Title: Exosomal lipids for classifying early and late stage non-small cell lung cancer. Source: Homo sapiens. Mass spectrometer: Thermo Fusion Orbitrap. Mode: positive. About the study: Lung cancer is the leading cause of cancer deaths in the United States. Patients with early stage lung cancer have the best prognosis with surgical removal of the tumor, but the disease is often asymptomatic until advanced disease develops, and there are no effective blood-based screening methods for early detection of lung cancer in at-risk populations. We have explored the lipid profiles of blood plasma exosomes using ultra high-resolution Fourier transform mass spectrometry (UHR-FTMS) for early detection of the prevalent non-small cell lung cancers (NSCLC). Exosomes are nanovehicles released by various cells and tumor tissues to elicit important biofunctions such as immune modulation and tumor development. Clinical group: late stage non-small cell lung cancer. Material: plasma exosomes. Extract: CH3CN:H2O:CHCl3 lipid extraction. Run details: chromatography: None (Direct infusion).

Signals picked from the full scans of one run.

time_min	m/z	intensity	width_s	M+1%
2.76	877.805	7.6e5	129	-
2.76	900.801	4.4e5	92	-
2.76	897.730	1.1e5	48	-
2.76	797.742	4.6e4	124	-
2.76	644.625	4.0e4	54	-
2.76	638.572	3.8e4	59	-
2.85	893.700	1.3e5	92	-
3.03	1211.488	4.7e4	48	-
3.03	312.290	4.2e4	43	-
3.03	772.585	4.0e4	92	-
3.12	702.413	1.2e5	92	-
3.21	895.715	2.5e5	92	-
3.21	822.482	8.2e4	97	-
3.21	533.341	4.2e4	70	-
3.30	687.548	2.7e5	92	51
3.30	711.548	1.3e5	102	-
3.30	894.703	1.1e5	92	-
3.30	569.454	9.5e4	65	-
3.30	696.607	6.8e4	113	-
3.30	919.715	6.6e4	59	-
3.30	217.107	5.1e4	43	-
3.30	750.559	4.5e4	81	-
3.39	810.601	6.9e5	172	-
3.39	900.801	4.5e5	48	-
3.39	761.589	3.7e5	129	-
3.39	808.585	2.6e5	65	-
3.39	1057.916	1.2e5	43	56
3.39	286.310	1.1e5	140	-
3.39	879.820	9.9e4	113	-
3.39	898.734	9.6e4	81	-
3.39	921.731	8.8e4	92	58
3.39	562.343	7.2e4	92	-
3.39	200.237	7.1e4	97	-
3.39	870.703	6.3e4	81	-
3.39	760.219	5.8e4	162	-
3.39	368.425	4.3e4	145	-
3.39	795.727	4.1e4	140	-
3.48	173.449	1.9e5	54	-
3.48	217.084	8.8e4	108	-
3.48	299.306	6.1e4	70	-
3.48	700.484	4.7e4	92	-
3.48	845.742	4.5e4	54	-
3.48	592.494	4.3e4	32	-
3.57	167.070	9.0e4	81	-
3.57	573.161	6.9e4	32	-
3.57	682.806	6.7e4	48	-
3.57	422.882	5.9e4	38	-
3.57	828.809	4.9e4	38	-
3.66	538.539	5.6e4	194	-
3.93	219.174	6.0e6	70	16
3.93	193.122	3.3e6	27	12
3.93	195.102	3.1e6	86	11
3.93	288.290	2.7e6	102	16
3.93	244.263	2.2e6	102	16
3.93	221.154	1.5e6	27	13
3.93	388.254	1.3e6	86	19
3.93	432.280	1.3e6	81	18
3.93	270.279	1.2e6	129	15
3.93	529.462	1.1e6	54	38
3.93	344.228	1.0e6	81	13
3.93	476.307	9.8e5	86	24
3.93	286.274	9.0e5	124	16
3.93	316.321	8.8e5	70	18
3.93	272.295	8.3e5	86	15
3.93	209.117	8.0e5	27	10
3.93	300.202	7.5e5	102	12
3.93	877.805	7.3e5	65	-
3.93	520.333	6.4e5	86	26
3.93	848.770	6.4e5	124	-
3.93	179.107	5.2e5	48	-
3.93	249.185	4.7e5	22	-
3.93	283.190	4.2e5	22	-
3.93	578.514	4.1e5	54	40
3.93	304.285	4.1e5	54	15
3.93	564.359	4.1e5	102	33
3.93	327.201	3.8e5	27	-
3.93	228.269	3.7e5	108	-
3.93	258.279	3.5e5	108	-
3.93	298.310	3.2e5	108	20
3.93	376.298	3.2e5	92	-
3.93	701.410	3.1e5	92	-
3.93	560.328	3.0e5	86	-
3.93	161.096	3.0e5	22	-
3.93	516.302	2.9e5	70	21
3.93	472.275	2.9e5	27	-
3.93	314.305	2.8e5	129	-
3.93	736.543	2.7e5	102	49
3.93	604.354	2.7e5	75	-
3.93	371.228	2.6e5	54	-
3.93	692.480	2.5e5	32	46
3.93	349.178	2.4e5	22	-
3.93	548.504	2.4e5	54	-
3.93	694.496	2.3e5	75	49
3.93	225.112	2.2e5	27	-
3.93	237.149	2.1e5	22	-
3.93	271.154	2.1e5	27	-
3.93	473.399	2.1e5	54	32
3.93	424.282	2.1e5	86	-
3.93	283.175	2.0e5	108	-
3.93	331.224	2.0e5	32	-
3.93	272.258	1.8e5	70	-
3.93	608.385	1.8e5	86	-
3.93	251.164	1.7e5	27	-
3.93	271.274	1.7e5	86	-
3.93	186.222	1.7e5	86	-
3.93	897.731	1.7e5	27	-
3.93	583.470	1.7e5	70	43
3.93	428.249	1.7e5	65	-
3.93	270.315	1.7e5	108	-
3.93	268.263	1.6e5	124	-
3.93	896.719	1.6e5	92	-
3.93	300.326	1.6e5	108	-
3.93	207.174	1.6e5	75	-
3.93	253.180	1.5e5	59	-
3.93	333.204	1.5e5	65	-
3.93	332.316	1.5e5	70	-
3.93	648.380	1.5e5	86	-
3.93	369.384	1.4e5	86	-
3.93	267.195	1.3e5	27	-
3.93	303.193	1.3e5	27	-
3.93	330.300	1.3e5	86	-
3.93	564.499	1.3e5	54	-
3.93	191.107	1.3e5	32	-
3.93	411.431	1.2e5	81	-
3.93	265.180	1.2e5	54	-
3.93	203.143	1.2e5	75	-
3.93	599.444	1.2e5	27	-
3.93	285.170	1.2e5	22	-
3.93	430.265	1.2e5	22	-
3.93	300.290	1.2e5	43	-
3.93	291.136	1.2e5	32	-
3.93	291.195	1.1e5	48	-
3.93	295.190	1.1e5	32	-
3.93	180.138	1.1e5	65	-
3.93	281.175	1.1e5	27	-
3.93	236.177	1.0e5	27	-
3.93	520.421	1.0e5	70	-
3.93	692.406	9.8e4	75	-
3.93	564.447	9.4e4	70	-
3.93	384.223	9.4e4	92	-
3.93	302.269	9.3e4	92	-
3.93	585.428	9.1e4	43	-
3.93	207.102	9.0e4	22	-
3.93	207.138	8.8e4	59	-
3.93	652.500	8.7e4	48	-
3.93	415.254	8.2e4	97	-
3.93	233.154	7.8e4	22	-
3.93	197.117	7.7e4	54	-
3.93	518.317	7.3e4	86	-
3.93	297.170	7.3e4	22	-
3.93	689.563	6.7e4	81	-
3.93	906.710	6.5e4	81	-
3.93	1211.944	5.8e4	27	-
3.93	722.681	5.7e4	70	-
3.93	533.457	5.6e4	38	-
3.93	538.432	5.3e4	59	-
4.02	255.159	6.1e5	27	-
4.02	279.232	5.2e5	27	18
4.02	223.133	3.7e5	27	-
4.02	239.128	2.8e5	22	-
4.02	277.216	2.4e5	27	-
4.02	241.143	2.4e5	22	-
4.02	299.185	2.2e5	22	-
4.02	217.159	2.1e5	32	-
4.02	269.138	1.8e5	22	-
4.02	269.175	1.5e5	27	-
4.02	311.222	1.5e5	22	-
4.02	253.143	1.3e5	22	-
4.02	225.149	1.3e5	27	-
4.02	267.159	1.3e5	22	-
4.02	281.211	1.2e5	22	-
4.02	313.201	1.1e5	27	-
4.02	879.820	1.1e5	22	-
4.02	256.263	9.8e4	75	-
4.02	606.546	9.5e4	54	-
4.02	309.206	9.4e4	22	-
4.02	505.425	9.1e4	59	-
4.02	764.574	8.9e4	54	-
4.02	227.128	8.9e4	65	-
4.02	211.133	8.8e4	48	-
4.02	476.395	8.8e4	70	-
4.02	256.300	8.5e4	156	-
4.02	459.416	7.6e4	102	-
4.02	417.369	7.0e4	27	-
4.02	239.091	5.7e4	54	-
4.29	189.070	4.1e3	29	15
4.29	202.080	2.0e3	23	-
4.29	202.080	2.0e3	23	-
4.29	219.080	7.9e2	23	-
4.29	202.082	6.1e2	23	-
4.39	215.073	1.7e3	23	-
4.39	178.078	4.8e2	23	-
4.39	218.073	4.8e2	23	-
4.39	201.644	3.3e2	23	-
4.49	205.097	1.5e3	23	-
4.49	192.093	9.9e2	23	-
4.49	216.081	6.5e2	23	-
4.87	669.441	7.0e4	54	-
4.87	217.107	5.5e4	22	-
4.96	647.459	1.1e6	71	42
4.96	786.601	9.9e5	54	-
4.96	810.601	7.4e5	254	-
4.96	879.741	4.1e5	221	-
4.96	685.415	1.4e5	146	50
4.96	600.394	5.9e4	38	-
4.96	713.422	5.8e4	81	-
4.96	522.356	5.5e4	151	-
4.96	695.499	5.5e4	92	-
4.96	901.726	5.2e4	38	-
4.96	413.266	5.1e4	86	-
4.96	883.764	4.9e4	81	-
4.96	1022.770	4.9e4	32	-
4.96	1008.908	4.6e4	54	-
4.96	875.710	4.6e4	38	-
4.96	533.341	4.4e4	38	-
4.96	412.434	4.3e4	32	-
4.96	226.180	4.1e4	27	-
4.96	410.472	4.1e4	71	-
4.96	392.288	3.8e4	32	-
4.96	282.191	3.7e4	43	-
4.96	806.508	3.7e4	38	-
4.96	832.241	3.5e4	27	-
5.05	900.801	4.8e5	87	-
5.05	897.730	1.1e5	38	-
5.05	776.599	6.7e4	145	-
5.05	538.539	5.1e4	157	-
5.05	338.238	5.1e4	75	-
5.05	888.802	4.5e4	32	-
5.05	853.805	4.4e4	54	-
5.05	551.381	4.3e4	33	-
5.05	772.585	4.3e4	27	-
5.05	845.742	4.1e4	38	-
5.05	346.295	4.0e4	27	-
5.05	796.621	4.0e4	33	-
5.05	381.297	3.9e4	65	-
5.05	644.625	3.8e4	27	-
5.05	930.848	3.8e4	87	-
5.05	207.138	3.8e4	43	-
5.05	242.284	3.7e4	102	-
5.05	906.849	3.3e4	38	-
5.05	890.817	3.1e4	33	-
5.14	877.805	6.9e5	97	-
5.14	848.770	5.2e5	162	-
5.14	761.588	3.9e5	318	-
5.14	593.598	6.9e4	129	-
5.14	852.713	4.9e4	124	-
5.14	767.535	4.4e4	108	-
5.14	674.672	4.2e4	108	-
5.14	883.772	3.8e4	44	-
5.14	825.694	3.7e4	60	-
5.14	503.325	3.3e4	38	-
5.14	296.295	3.3e4	27	-
5.23	548.504	7.2e5	205	-
5.23	411.431	1.5e5	114	-
5.23	553.459	1.2e5	140	-
5.23	879.820	7.9e4	81	-
5.23	205.159	4.9e4	199	-
5.23	723.684	4.0e4	38	-
5.23	240.152	3.8e4	65	-
5.23	805.555	3.7e4	38	-
5.32	239.128	5.3e4	156	-
5.32	356.372	4.4e4	135	-
5.41	515.891	5.5e4	81	-
5.41	766.575	4.0e4	54	-
5.41	860.770	3.8e4	145	-
5.41	185.117	3.5e4	108	-
5.50	1211.413	5.3e4	93	-
5.50	818.781	5.3e4	65	-
5.50	760.219	5.0e4	108	-
5.50	832.583	5.0e4	129	-
5.50	200.201	4.3e4	97	-
5.50	683.491	4.1e4	92	-
5.59	480.841	7.4e4	140	-
5.59	709.825	4.1e4	38	-
5.59	354.895	4.1e4	27	-
5.59	795.727	3.6e4	75	-
5.68	786.601	9.9e5	27	-
5.68	549.507	2.9e5	140	17
5.68	569.433	1.2e5	135	-
5.68	1058.919	7.0e4	242	-
5.68	919.715	7.0e4	189	-
5.68	547.404	6.5e4	124	-
5.68	384.223	6.0e4	172	-
5.68	474.402	5.7e4	242	-
5.68	604.566	5.7e4	75	-
5.68	612.181	5.6e4	135	-
5.68	570.458	5.5e4	167	-
5.68	228.232	5.1e4	81	-
5.68	580.494	5.0e4	172	-
5.68	415.254	4.7e4	92	-
5.68	563.467	4.7e4	70	-
5.68	225.112	4.5e4	124	-
5.68	582.458	4.2e4	43	-
5.68	284.295	4.1e4	75	-
5.68	441.298	3.9e4	75	-
5.68	280.162	3.7e4	32	-
5.77	465.218	5.7e4	275	-
5.77	922.734	5.2e4	97	-
5.77	604.790	3.9e4	65	-
5.95	869.700	8.0e4	102	-
5.95	712.551	6.6e4	199	-
5.95	923.746	5.9e4	221	-
5.95	533.457	5.9e4	97	-
6.04	897.730	1.3e5	43	-
6.04	220.182	4.3e4	113	-
6.04	692.406	3.5e4	32	-
6.13	262.188	5.6e4	119	-
6.13	265.180	4.7e4	97	-
6.13	204.084	4.5e4	114	-
6.22	585.428	5.9e4	102	-
6.22	762.819	5.0e4	75	-
6.22	570.437	4.2e4	70	-
6.31	893.700	1.3e5	156	58
6.31	879.819	7.3e4	22	-
6.40	900.801	3.7e5	43	-
6.40	376.298	2.6e5	140	22
6.40	701.410	2.2e5	156	53
6.40	424.282	1.2e5	140	-
6.40	711.548	1.2e5	135	-
6.40	599.444	1.0e5	97	-
6.40	822.482	7.7e4	194	-
6.40	689.563	6.7e4	145	-
6.40	301.211	4.6e4	102	-
6.40	777.123	4.2e4	27	-
6.49	687.548	3.0e5	194	47
6.49	895.715	2.4e5	194	59
6.49	696.607	7.8e4	151	-
6.49	921.731	6.9e4	221	-
6.49	871.715	6.4e4	178	-
6.49	698.255	6.3e4	27	-
6.49	867.684	5.4e4	205	-
6.49	870.703	5.3e4	75	-
6.49	920.718	3.6e4	32	-
6.58	242.925	7.0e4	118	-
6.58	582.863	5.2e4	48	-
6.58	505.174	3.9e4	65	-
6.58	462.873	3.8e4	65	-
6.76	283.190	4.8e4	86	-
6.76	923.789	4.6e4	108	-
6.76	228.232	4.3e4	27	-
6.76	696.526	4.2e4	32	-
6.76	610.540	3.7e4	43	-
6.85	898.734	9.1e4	189	-
6.85	593.489	7.6e4	102	-
6.85	236.177	5.8e4	156	-
6.85	465.143	5.3e4	248	-
6.85	582.465	5.0e4	102	-
6.85	386.326	4.7e4	129	-
6.85	338.238	4.3e4	32	-
6.85	327.078	3.9e4	65	-
6.94	582.458	4.5e4	43	-
7.03	666.836	6.6e4	194	-
7.03	446.888	6.0e4	92	-
7.03	499.905	5.8e4	140	-
7.12	709.136	5.9e4	269	-
7.12	573.161	5.8e4	178	-
7.12	462.873	5.6e4	27	-
7.12	218.920	5.6e4	259	-
7.12	515.891	5.2e4	199	-
7.12	669.180	4.7e4	124	-
7.12	664.887	4.5e4	48	-
7.12	641.837	4.4e4	38	-
7.12	719.854	4.1e4	75	-
7.21	696.847	4.3e4	48	-
7.30	1211.430	4.8e4	43	-
7.39	766.575	3.6e4	86	-
7.48	697.849	5.0e4	70	-
7.48	752.790	4.7e4	54	-
7.48	204.093	4.5e4	151	-
7.48	744.852	4.2e4	54	-
7.48	514.875	4.1e4	38	-
7.48	381.297	3.6e4	54	-
7.57	262.188	5.0e4	172	-
7.57	686.418	4.3e4	43	-
7.57	238.144	4.1e4	32	-
7.57	922.734	3.9e4	43	-
7.57	195.138	3.9e4	65	-
7.57	648.577	3.9e4	54	-
7.57	242.284	3.9e4	86	-
7.66	703.867	5.0e4	75	-
7.66	739.650	5.0e4	227	-
7.75	877.805	7.1e5	226	-
7.75	848.770	5.2e5	54	-
7.75	900.802	4.5e5	129	-
7.75	879.820	7.2e4	54	-
7.75	505.425	6.5e4	194	-
7.75	502.316	5.3e4	242	-
7.75	415.254	5.0e4	65	-
7.75	845.742	4.9e4	70	-
7.75	805.555	4.4e4	70	-
7.75	767.535	4.3e4	59	-
7.75	638.572	4.3e4	48	-
7.75	533.457	4.3e4	38	-
7.75	377.301	3.9e4	43	-
7.75	832.241	3.4e4	43	-
8.01	562.343	4.4e4	38	-
8.10	204.084	4.2e4	97	-
8.10	860.770	3.0e4	48	-
8.19	288.922	4.0e4	48	-
8.19	448.350	3.4e4	43	-
